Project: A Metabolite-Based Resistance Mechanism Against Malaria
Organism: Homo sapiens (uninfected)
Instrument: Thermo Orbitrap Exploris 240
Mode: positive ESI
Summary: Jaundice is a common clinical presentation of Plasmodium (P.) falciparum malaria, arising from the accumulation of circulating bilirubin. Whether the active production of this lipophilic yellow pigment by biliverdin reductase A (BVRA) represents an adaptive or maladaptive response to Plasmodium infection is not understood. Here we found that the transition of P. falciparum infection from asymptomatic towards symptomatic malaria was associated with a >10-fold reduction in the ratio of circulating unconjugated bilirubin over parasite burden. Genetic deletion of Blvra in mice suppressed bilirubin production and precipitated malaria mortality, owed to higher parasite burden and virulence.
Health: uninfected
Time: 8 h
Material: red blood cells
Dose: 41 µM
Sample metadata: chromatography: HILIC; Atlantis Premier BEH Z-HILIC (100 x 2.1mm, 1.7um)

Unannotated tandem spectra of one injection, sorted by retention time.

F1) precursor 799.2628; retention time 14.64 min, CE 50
(480.7177;841)
(553.3181;931)
(654.3630;999)
(737.3990;872)

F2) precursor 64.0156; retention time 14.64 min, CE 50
(44.9134;999)

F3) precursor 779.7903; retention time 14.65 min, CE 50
(1487.8861;754)
(5797.7046;999)

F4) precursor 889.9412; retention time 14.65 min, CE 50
(654.3583;475)
(767.4374;999)
(768.4403;504)
(772.4180;553)
(866.5158;567)

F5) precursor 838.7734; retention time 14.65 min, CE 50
(110.0714;999)
(129.1022;315)
(136.0742;253)
(312.7769;274)
(336.6949;324)
(816.8781;302)

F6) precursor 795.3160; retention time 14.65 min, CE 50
(443.3637;830)
(447.2339;728)
(467.3883;837)
(468.8635;737)
(495.1585;847)
(501.7861;999)
(526.5143;835)
(560.6570;895)
(565.8223;968)
(595.1592;925)
(647.4318;848)
(689.4019;954)
(786.8890;867)

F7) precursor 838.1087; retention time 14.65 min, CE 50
(94.5664;638)
(110.0710;999)
(154.5761;542)

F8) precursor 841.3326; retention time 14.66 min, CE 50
(467.1888;430)
(497.2111;230)
(538.2274;231)
(542.2977;225)
(553.3118;368)
(607.3482;289)
(637.3290;359)
(654.3522;739)
(655.3600;451)
(656.3661;290)
(693.3855;252)
(767.4431;999)
(768.4476;266)
(772.4227;312)
(772.9268;237)
(797.4188;265)
(813.4096;229)
(820.4798;379)

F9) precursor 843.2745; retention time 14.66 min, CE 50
(637.3214;962)
(654.3586;965)
(749.4515;999)

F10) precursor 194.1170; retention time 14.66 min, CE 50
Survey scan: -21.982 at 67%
(47.9272;112)
(58.0652;403)
(107.0493;218)
(135.0439;999)
(194.1166;593)

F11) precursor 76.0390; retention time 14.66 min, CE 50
(45.4750;489)
(46.6972;498)
(51.7717;546)
(70.5119;574)
(76.0392;999)

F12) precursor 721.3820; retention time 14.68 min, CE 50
(1591.4915;876)
(1976.0062;892)
(2074.0679;796)
(5512.0605;999)

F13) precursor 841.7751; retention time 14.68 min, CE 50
(441.1914;238)
(484.2766;324)
(495.2537;246)
(524.2437;290)
(553.3070;454)
(596.3519;237)
(637.3324;397)
(654.3588;999)
(655.3526;329)
(693.3854;418)
(749.4416;357)
(767.4456;859)
(768.4501;270)
(772.4321;244)
(772.9268;312)
(813.4229;251)
(820.4808;289)
(832.4930;293)

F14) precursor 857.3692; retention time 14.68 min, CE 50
(857.5297;999)
(913.7059;792)
(1117.7703;621)
(1280.3300;671)
(1642.6913;707)
(2712.1104;702)
(2793.2258;780)
(2913.6323;728)

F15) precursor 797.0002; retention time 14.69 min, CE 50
(440.8664;359)
(467.1862;394)
(524.2477;396)
(536.2934;296)
(553.3063;576)
(654.3577;999)
(655.3629;564)
(693.3776;540)
(728.9080;539)
(749.4418;355)
(767.4449;873)
(793.8527;363)

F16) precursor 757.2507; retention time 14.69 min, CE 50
(446.2206;439)
(654.3657;999)

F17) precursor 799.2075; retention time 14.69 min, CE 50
(443.9817;822)
(538.2242;999)
(677.4617;849)

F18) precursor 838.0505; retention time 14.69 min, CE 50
(441.9798;759)
(467.6481;946)
(469.5952;882)
(504.8001;927)
(550.2244;805)
(575.1049;884)
(579.7775;999)
(581.6514;913)
(592.4337;771)
(609.5444;979)
(646.3596;779)
(686.6554;747)
(705.2936;793)
(727.4776;737)
(770.4392;827)
(780.3596;847)

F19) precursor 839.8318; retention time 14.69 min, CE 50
(93.0445;275)
(110.0713;999)
(120.0807;508)
(350.3025;302)
(413.0638;308)
(434.8280;354)

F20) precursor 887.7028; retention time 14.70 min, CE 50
(110.0093;265)
(110.0710;999)
(125.8653;271)
(129.1029;454)
(217.1411;282)
(282.0016;263)
(851.1506;255)

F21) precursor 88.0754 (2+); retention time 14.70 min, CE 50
(43.0178;186)
(44.7512;88)
(50.8461;92)
(52.4797;84)
(55.5296;87)
(70.0650;633)
(88.0757;999)
(117.2678;94)
(136.8666;87)

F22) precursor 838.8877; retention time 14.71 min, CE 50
(110.0713;999)
(120.0804;472)
(129.1024;439)
(579.1967;254)

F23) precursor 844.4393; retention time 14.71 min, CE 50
(654.3602;999)
(767.4444;777)

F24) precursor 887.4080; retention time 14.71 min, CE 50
(110.0714;999)
(163.9409;284)
(267.8263;302)
(275.1696;335)
(496.2302;339)
(606.3241;321)
(730.3033;377)

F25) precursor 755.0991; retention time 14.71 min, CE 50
(218.7679;999)
(222.7426;979)
(384.9253;993)
(429.4041;990)

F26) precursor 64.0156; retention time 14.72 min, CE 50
(45.2915;854)
(52.3320;999)

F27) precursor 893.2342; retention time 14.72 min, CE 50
(767.4443;999)
(806.4072;900)
(885.4799;764)

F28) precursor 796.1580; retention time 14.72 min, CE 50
(725.3854;999)

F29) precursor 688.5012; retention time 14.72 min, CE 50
(84.0806;805)
(86.0967;467)
(110.0714;999)
(129.1024;262)
(609.5076;269)

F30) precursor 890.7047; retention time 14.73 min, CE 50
(400.1629;276)
(467.1849;422)
(479.2759;278)
(524.2533;393)
(553.3142;577)
(637.3384;280)
(654.3597;888)
(655.3591;435)
(708.3556;346)
(726.3846;260)
(749.4377;347)
(767.4482;999)
(768.4413;440)
(773.4224;299)
(813.4119;334)
(820.4874;319)
(866.5071;331)
(867.4849;321)

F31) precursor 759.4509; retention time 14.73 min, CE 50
(429.5189;688)
(450.2572;755)
(470.4415;709)
(526.8568;805)
(537.1109;700)
(623.9180;847)
(652.1678;999)
(715.7366;965)
(730.7137;812)

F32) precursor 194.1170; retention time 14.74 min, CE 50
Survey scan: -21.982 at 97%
(44.9607;147)
(58.0651;324)
(107.0495;149)
(135.0439;999)
(194.1174;758)

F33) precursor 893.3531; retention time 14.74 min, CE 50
(536.2713;782)
(846.0585;999)

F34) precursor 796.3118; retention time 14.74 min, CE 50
(405.4121;999)

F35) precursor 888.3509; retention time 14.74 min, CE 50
(110.0711;999)
(120.0812;356)
(153.0162;406)
(315.3185;384)
(380.0633;372)
(684.1974;362)

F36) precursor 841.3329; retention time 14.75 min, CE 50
(467.1898;398)
(538.2266;279)
(553.3121;407)
(636.8494;253)
(637.3317;310)
(654.3563;994)
(655.3660;401)
(656.3648;315)
(693.3690;325)
(749.4421;234)
(750.4329;232)
(767.4431;999)
(768.4412;408)
(772.4274;479)
(772.9274;256)
(791.4193;307)
(813.4260;291)
(820.4799;316)

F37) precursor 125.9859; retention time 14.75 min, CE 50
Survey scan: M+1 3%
(84.9594;706)
(108.0446;999)
(118.9548;552)

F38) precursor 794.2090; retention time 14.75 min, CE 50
(84.0809;639)
(110.0711;999)
(137.8681;549)
(707.7729;577)
(734.4990;620)

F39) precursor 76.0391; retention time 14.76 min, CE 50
(56.2901;899)
(67.2850;896)
(72.1937;856)
(76.0395;999)

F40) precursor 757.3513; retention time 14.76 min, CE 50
(524.2520;692)
(538.2263;535)
(553.3105;450)
(654.3615;999)
(693.8899;560)
(701.8673;483)
(757.3400;597)

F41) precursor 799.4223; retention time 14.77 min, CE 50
(654.3515;999)
(716.9447;918)

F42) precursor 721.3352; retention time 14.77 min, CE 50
(467.9123;948)
(562.0170;999)

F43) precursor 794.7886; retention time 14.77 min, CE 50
(84.0810;999)
(108.0802;629)
(110.0708;648)
(151.4995;565)
(205.6897;568)
(277.3568;621)

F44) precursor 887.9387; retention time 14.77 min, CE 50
(110.0712;999)
(129.1018;483)
(253.1952;352)
(342.7524;280)
(565.8251;324)

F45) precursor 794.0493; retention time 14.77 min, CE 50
(84.0807;639)
(110.0715;999)
(144.9135;628)
(156.9641;522)
(294.3254;623)
(621.2060;622)
(712.2300;551)
(729.0795;595)

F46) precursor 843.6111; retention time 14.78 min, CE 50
(654.3621;917)
(750.4026;562)
(752.5619;610)
(767.4358;999)

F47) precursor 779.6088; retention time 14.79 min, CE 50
(549.5349;999)
(566.0020;903)

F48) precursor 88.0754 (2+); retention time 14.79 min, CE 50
(43.0178;245)
(45.5433;134)
(49.2713;108)
(49.5507;123)
(56.6319;100)
(65.3492;101)
(70.0650;594)
(88.0755;999)
(90.9870;103)
(161.8626;111)

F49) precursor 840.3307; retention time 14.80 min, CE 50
(437.6671;999)

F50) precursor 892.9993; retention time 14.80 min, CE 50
(537.7056;617)
(538.2361;538)
(654.3676;999)
(693.3716;839)
(767.4460;925)
(768.4448;663)
(820.4661;601)

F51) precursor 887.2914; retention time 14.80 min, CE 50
(110.0713;999)
(120.0810;603)
(129.1023;416)
(286.7305;292)
(392.2488;273)
(496.2183;290)
(594.4429;313)

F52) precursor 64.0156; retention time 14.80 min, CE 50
(40.6458;763)
(40.9955;825)
(42.0494;759)
(43.9004;699)
(46.5622;775)
(46.7636;797)
(47.0169;898)
(47.9621;691)
(48.7951;676)
(51.1037;756)
(51.9798;767)
(52.5492;715)
(52.9330;999)
(52.9878;787)
(55.8316;768)
(57.8595;697)
(59.4087;733)
(60.2883;783)

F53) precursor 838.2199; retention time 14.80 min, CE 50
(110.0711;999)
(120.0798;547)
(141.9440;470)
(228.7534;463)
(239.2171;425)
(306.7238;449)

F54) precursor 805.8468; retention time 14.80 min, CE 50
(400.8839;692)
(423.9070;974)
(425.8994;791)
(426.5961;797)
(435.9510;785)
(483.2575;741)
(485.4354;842)
(498.6498;999)
(529.0137;912)
(529.3816;749)
(592.9337;713)
(611.8149;789)
(627.6950;790)
(732.6392;787)
(745.7796;916)
(763.7250;976)
(801.6149;802)

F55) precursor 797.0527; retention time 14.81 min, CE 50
(417.2141;258)
(467.1864;295)
(553.3076;576)
(554.2897;353)
(607.3406;323)
(636.8442;313)
(637.3445;327)
(654.3632;962)
(655.3555;316)
(693.3867;499)
(749.4425;260)
(750.4332;242)
(763.4212;338)
(767.4411;999)
(771.1008;263)
(785.4226;260)
(793.5800;249)
(795.4283;319)

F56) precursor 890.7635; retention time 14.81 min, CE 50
(441.1923;226)
(467.1852;380)
(497.2166;219)
(524.2510;295)
(546.2573;238)
(553.3087;438)
(637.3392;462)
(654.3567;999)
(655.3566;327)
(656.3656;260)
(749.4412;440)
(767.4442;835)
(768.4438;464)
(772.4233;329)
(791.4051;234)
(820.4705;363)
(866.5150;410)
(867.5054;230)

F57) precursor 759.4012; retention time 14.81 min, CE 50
(627.3005;999)

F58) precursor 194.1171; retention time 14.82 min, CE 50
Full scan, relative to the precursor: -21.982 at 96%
(58.0651;355)
(107.0490;247)
(135.0440;999)
(194.1177;603)

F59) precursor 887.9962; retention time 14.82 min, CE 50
(110.0714;999)
(120.0813;505)
(146.9834;212)
(378.9466;233)

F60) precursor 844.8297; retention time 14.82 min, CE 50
(524.2560;999)
(567.2474;986)

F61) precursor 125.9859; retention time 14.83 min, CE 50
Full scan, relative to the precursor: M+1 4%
(44.0708;326)
(47.9954;297)
(57.0488;301)
(84.9596;655)
(108.0449;999)
(120.0779;282)

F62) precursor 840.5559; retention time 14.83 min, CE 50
(536.2845;471)
(642.7629;449)
(654.3540;587)
(767.4443;999)

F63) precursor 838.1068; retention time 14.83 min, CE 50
(95.6668;588)
(110.0710;999)
(167.3317;541)
(228.4236;807)
(281.0807;678)
(429.2948;680)

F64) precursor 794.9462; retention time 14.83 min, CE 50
(815.9091;895)
(936.3571;999)
(2214.8591;904)
(2461.1250;989)

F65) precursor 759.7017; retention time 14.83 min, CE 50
(416.2390;901)
(455.7521;876)
(457.7047;962)
(457.9344;796)
(508.3835;905)
(513.2299;999)
(580.7587;945)
(580.8731;956)
(605.6292;866)
(619.3543;847)
(626.5894;807)
(676.9297;951)
(696.9396;797)
(749.4425;923)

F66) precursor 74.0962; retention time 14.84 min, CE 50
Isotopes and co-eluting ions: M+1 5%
(46.0650;106)
(74.0963;999)

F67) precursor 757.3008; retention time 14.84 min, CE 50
(637.3311;583)
(654.3574;721)
(711.4289;538)
(757.3007;999)

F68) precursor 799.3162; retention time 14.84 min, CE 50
(654.3661;909)
(767.4426;999)
(797.3604;702)

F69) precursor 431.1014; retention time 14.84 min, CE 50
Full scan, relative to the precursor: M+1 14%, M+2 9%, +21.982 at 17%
(84.0446;999)
(130.0500;701)
(131.0453;398)
(177.0330;681)
(231.0424;770)
(297.8429;427)
(384.7389;476)
(404.0169;429)

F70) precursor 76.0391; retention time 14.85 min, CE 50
(42.1535;581)
(43.5190;598)
(55.2146;600)
(76.0395;999)

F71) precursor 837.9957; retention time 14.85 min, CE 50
(91.5788;441)
(94.4217;520)
(110.0711;999)
(164.0039;383)
(228.4272;572)

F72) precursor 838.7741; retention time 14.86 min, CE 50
(584.0543;999)

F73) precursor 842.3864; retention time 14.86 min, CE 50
(459.7515;999)

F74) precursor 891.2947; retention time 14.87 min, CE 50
(467.1880;375)
(524.2469;386)
(538.2285;340)
(553.3112;572)
(646.3664;321)
(654.3547;999)
(655.3524;494)
(656.3661;328)
(750.4346;346)
(767.4464;946)
(768.4399;683)
(769.4466;441)
(772.9270;408)
(813.4221;357)
(820.4789;310)
(865.4952;305)
(866.5142;397)
(867.5211;327)
